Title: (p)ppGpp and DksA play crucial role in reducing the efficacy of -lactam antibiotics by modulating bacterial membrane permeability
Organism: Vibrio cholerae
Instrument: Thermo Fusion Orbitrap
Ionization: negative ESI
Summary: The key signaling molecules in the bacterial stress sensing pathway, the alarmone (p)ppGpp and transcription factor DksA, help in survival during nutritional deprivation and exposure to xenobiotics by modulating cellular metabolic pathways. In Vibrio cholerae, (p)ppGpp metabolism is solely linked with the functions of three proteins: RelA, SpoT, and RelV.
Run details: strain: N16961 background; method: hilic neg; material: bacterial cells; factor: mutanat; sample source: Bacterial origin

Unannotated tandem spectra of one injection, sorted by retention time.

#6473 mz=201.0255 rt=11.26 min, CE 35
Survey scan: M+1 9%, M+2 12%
55.0543 13
56.3170 12
59.0135 100
76.1817 13
83.3244 14
88.6077 12
88.9101 12
157.6501 14
170.3987 15
173.5441 29

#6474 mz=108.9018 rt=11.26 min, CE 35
64.3433 100
72.5340 80
74.7809 80

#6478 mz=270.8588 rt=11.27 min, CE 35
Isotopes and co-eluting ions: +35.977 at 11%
50.0270 68
57.9940 72
58.0061 65
59.0134 100
75.0476 85
132.9462 79
143.8882 76
156.9112 68
198.9804 87
256.1817 82
260.9862 92

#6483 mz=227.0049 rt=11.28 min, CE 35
59.0135 100
123.8338 5
148.9725 10
166.9833 24

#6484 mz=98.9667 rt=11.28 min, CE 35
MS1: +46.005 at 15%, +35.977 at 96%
51.4189 24
52.1132 26
57.3588 20
57.4793 33
59.0134 39
60.9927 100
79.0498 23

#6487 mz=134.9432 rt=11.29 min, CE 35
51.0522 38
53.9960 39
59.0134 100
79.9426 38
99.9254 52

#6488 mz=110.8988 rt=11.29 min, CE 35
52.0748 71
84.1100 100
89.8662 87

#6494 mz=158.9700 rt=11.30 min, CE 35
59.0135 100
60.0167 3
61.0176 5

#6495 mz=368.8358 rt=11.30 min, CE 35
61.5687 53
72.5582 58
90.6773 56
106.8436 55
121.2424 62
121.2477 61
132.9457 100
210.7283 62
280.7242 52
348.7605 55

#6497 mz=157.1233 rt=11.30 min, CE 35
59.0135 100

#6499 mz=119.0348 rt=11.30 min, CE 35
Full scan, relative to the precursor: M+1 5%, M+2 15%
59.0135 100

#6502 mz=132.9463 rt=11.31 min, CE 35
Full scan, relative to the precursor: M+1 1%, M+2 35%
50.8395 14
58.8338 15
59.0135 100
62.7489 16
71.0134 32
79.5710 18
123.9346 15

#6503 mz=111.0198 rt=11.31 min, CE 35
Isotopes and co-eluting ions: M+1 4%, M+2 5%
72.0051 49
78.8914 49
97.9959 45
106.8795 60
111.0196 100

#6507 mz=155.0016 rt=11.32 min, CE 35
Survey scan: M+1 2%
59.0135 100
76.9695 2

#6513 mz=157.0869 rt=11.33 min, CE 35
59.0135 100

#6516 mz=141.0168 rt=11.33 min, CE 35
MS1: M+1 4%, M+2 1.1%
59.0135 100

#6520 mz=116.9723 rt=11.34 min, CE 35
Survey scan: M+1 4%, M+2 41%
59.0134 100
63.0104 32
96.1261 36
102.0576 35

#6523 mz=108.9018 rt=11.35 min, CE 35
69.2818 74
76.7831 100
80.7986 86

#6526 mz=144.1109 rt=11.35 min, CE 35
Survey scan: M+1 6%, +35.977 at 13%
51.1791 55
55.5475 53
56.3359 62
56.4190 52
61.9879 100
65.3394 57
86.7835 61
114.8930 53

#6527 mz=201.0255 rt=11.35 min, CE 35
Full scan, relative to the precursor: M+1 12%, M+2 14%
56.9333 12
59.0135 100
67.9452 13
128.1294 17
177.0652 13
178.9147 13

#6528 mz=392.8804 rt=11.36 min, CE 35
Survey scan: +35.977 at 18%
59.0135 100
82.9359 26
97.8965 28
156.9906 25

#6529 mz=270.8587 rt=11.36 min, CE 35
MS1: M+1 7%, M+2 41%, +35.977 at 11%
51.1921 69
59.0133 100
60.4549 74
71.9487 77
118.3884 68

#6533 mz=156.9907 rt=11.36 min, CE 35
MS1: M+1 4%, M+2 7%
59.0135 100

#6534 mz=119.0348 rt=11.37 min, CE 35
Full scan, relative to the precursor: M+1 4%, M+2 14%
59.0135 100

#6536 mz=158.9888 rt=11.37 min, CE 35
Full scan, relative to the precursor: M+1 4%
59.0135 100
60.0167 4
60.9927 2
61.0176 5

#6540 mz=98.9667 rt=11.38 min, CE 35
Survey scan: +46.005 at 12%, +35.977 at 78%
59.0134 38
60.9927 100
63.4568 18
75.1103 18
94.6984 20

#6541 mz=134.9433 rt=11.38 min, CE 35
59.0134 100
69.0415 46
131.9473 42

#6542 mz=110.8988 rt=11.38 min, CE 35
96.8670 100
99.1044 86
106.0315 88

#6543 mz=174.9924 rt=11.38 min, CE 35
51.1515 24
57.2808 17
57.2836 19
59.0135 100
67.4992 21
67.9193 21
77.4857 22
82.2546 20
109.4471 20
117.3288 20
124.7663 21
132.9809 24
161.2605 24

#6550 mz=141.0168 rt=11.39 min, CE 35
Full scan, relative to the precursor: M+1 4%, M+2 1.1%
59.0135 100

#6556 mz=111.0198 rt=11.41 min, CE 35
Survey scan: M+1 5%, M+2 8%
50.5751 35
52.4884 34
55.4896 39
78.5319 33
82.0608 39
100.4493 36
102.1562 38
111.0193 100

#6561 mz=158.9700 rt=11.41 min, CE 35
59.0135 100
60.0167 5
61.0176 5

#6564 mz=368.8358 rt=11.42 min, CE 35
82.9981 54
111.0820 48
116.9720 53
126.9509 52
132.9457 100
153.0805 55
273.0931 55
293.9799 49

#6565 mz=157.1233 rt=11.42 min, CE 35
59.0135 100

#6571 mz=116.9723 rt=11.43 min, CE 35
59.0134 100
92.9622 27
99.9252 36
103.1219 30

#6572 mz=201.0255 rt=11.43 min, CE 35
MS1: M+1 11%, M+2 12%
50.4334 15
59.0135 100
65.3914 15
71.3278 14
72.9517 16
74.5711 14
76.4812 15
79.8721 15
99.2539 14
124.7943 15
142.4056 15
171.2584 16
184.4713 15

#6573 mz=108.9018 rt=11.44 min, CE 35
71.9556 70
72.6059 75
74.7636 72
78.5174 100
78.5197 88
79.0252 77
80.4051 83

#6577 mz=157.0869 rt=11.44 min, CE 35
59.0135 100

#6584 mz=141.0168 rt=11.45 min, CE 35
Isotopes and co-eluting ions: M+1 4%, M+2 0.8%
59.0135 100

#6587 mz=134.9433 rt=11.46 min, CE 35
59.0133 100
68.9487 45
89.0175 51
99.9250 84
126.1183 51

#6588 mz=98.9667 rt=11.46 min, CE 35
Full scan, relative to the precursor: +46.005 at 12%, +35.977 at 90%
51.4816 17
60.9928 100
71.1422 19
83.8070 20
86.9407 14

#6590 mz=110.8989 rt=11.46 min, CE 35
54.0530 88
58.0269 100
66.0083 77

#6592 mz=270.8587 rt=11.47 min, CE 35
59.0134 97
87.0119 84
113.9051 99
139.0725 100

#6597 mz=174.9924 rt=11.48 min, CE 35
59.0135 100
62.9250 18
65.0362 19
81.0037 18
92.9087 17
94.0982 24

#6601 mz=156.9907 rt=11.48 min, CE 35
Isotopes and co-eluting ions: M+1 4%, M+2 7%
59.0135 100

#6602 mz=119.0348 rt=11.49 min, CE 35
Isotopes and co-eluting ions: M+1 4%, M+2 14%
59.0135 100

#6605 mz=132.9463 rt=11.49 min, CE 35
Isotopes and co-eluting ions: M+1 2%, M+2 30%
59.0135 100
62.9987 21
71.0134 19
115.0031 30

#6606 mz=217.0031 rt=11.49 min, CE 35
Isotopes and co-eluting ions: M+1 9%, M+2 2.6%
59.0135 100
133.0716 8
174.9918 24
217.0023 8

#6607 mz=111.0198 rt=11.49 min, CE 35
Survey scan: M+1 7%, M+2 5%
51.1267 61
53.5664 58
54.6255 56
63.1296 57
66.4351 63
69.1304 57
72.3350 57
79.3439 65
80.0644 69
111.0196 100

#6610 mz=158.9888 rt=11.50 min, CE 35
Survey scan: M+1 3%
59.0135 100
60.0167 2
61.0177 3

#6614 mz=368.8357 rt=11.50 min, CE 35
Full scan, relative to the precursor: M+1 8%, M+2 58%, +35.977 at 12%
59.0134 100
63.0579 72
92.9351 65
111.0281 63
141.9450 76
155.0833 73
278.8029 66

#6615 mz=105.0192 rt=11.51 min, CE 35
59.0135 100

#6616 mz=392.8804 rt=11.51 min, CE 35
56.9177 22
59.0134 100
76.9299 24
121.9952 22
122.9271 24
146.1811 20
156.9900 31
203.0312 24
210.1592 27
235.0843 23
247.2425 24
303.0822 27
371.8583 26

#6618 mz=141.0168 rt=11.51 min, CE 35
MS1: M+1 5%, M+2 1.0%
59.0135 100

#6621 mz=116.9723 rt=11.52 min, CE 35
59.0134 100
70.9025 43
72.8880 42
73.0291 50
75.0084 58

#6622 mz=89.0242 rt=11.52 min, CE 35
50.9960 48
51.0418 51
52.1676 45
53.2243 48
61.1791 51
70.5480 48
76.7193 54
89.0239 100

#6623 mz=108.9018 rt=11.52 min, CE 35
51.0815 79
63.1064 87
63.2376 90
65.1413 87
66.4406 100
68.7956 84
90.1898 87
100.9242 82

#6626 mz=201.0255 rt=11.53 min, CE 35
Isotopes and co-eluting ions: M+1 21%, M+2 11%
59.0135 100
79.0991 14
80.0927 18
195.8807 18

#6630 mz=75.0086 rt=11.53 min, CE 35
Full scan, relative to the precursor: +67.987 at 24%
60.3615 36
64.6884 38
66.9137 35
72.5142 36
75.0083 100

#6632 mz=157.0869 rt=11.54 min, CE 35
59.0135 100

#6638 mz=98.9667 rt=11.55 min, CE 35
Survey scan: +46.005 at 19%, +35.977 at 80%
59.0133 58
60.9926 100
85.1056 26
95.0552 29

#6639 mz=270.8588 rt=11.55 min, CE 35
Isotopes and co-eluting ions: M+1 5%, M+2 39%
92.1036 93
240.1940 93
261.7900 100

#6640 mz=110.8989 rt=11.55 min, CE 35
64.1441 100
73.9055 90
86.2160 98

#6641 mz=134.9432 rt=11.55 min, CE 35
51.2674 46
53.8697 37
57.6091 40
59.0135 100
67.3282 37
103.2557 34
121.2237 35

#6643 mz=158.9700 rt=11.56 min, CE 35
59.0135 100
60.0167 2
61.0175 6

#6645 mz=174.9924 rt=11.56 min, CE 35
52.9273 15
59.0135 100
99.0455 17
110.8823 19
131.0592 21

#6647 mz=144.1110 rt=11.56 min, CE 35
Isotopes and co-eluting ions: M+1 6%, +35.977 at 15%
50.8860 70
53.3295 61
53.9344 67
61.9879 100
71.8365 80
73.1364 68
76.7910 75
84.2016 75
108.2780 70
116.5091 83
127.2826 65
136.9557 70

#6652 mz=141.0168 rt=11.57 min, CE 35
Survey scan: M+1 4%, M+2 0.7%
59.0135 100

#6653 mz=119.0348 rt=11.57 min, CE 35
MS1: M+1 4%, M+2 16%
59.0135 100

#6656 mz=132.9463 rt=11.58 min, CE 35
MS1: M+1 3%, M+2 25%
59.0135 100
71.0135 18
93.9185 14
115.0030 18

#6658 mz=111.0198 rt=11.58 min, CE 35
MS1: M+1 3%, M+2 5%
55.9262 29
55.9928 28
64.5149 35
85.5496 32
106.5501 30
111.0193 100

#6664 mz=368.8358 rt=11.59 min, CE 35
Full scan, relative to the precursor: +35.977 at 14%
52.0030 63
66.0675 61
67.9506 72
132.9458 100
190.1275 58
224.8860 62
260.9185 66

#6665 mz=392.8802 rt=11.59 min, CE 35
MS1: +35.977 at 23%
59.0135 100
66.0030 24
75.9009 19
76.9554 21
85.0567 19
156.9903 38
319.2544 22
352.0344 21

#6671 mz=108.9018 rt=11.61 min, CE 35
56.0132 100
60.0605 93
101.8556 86
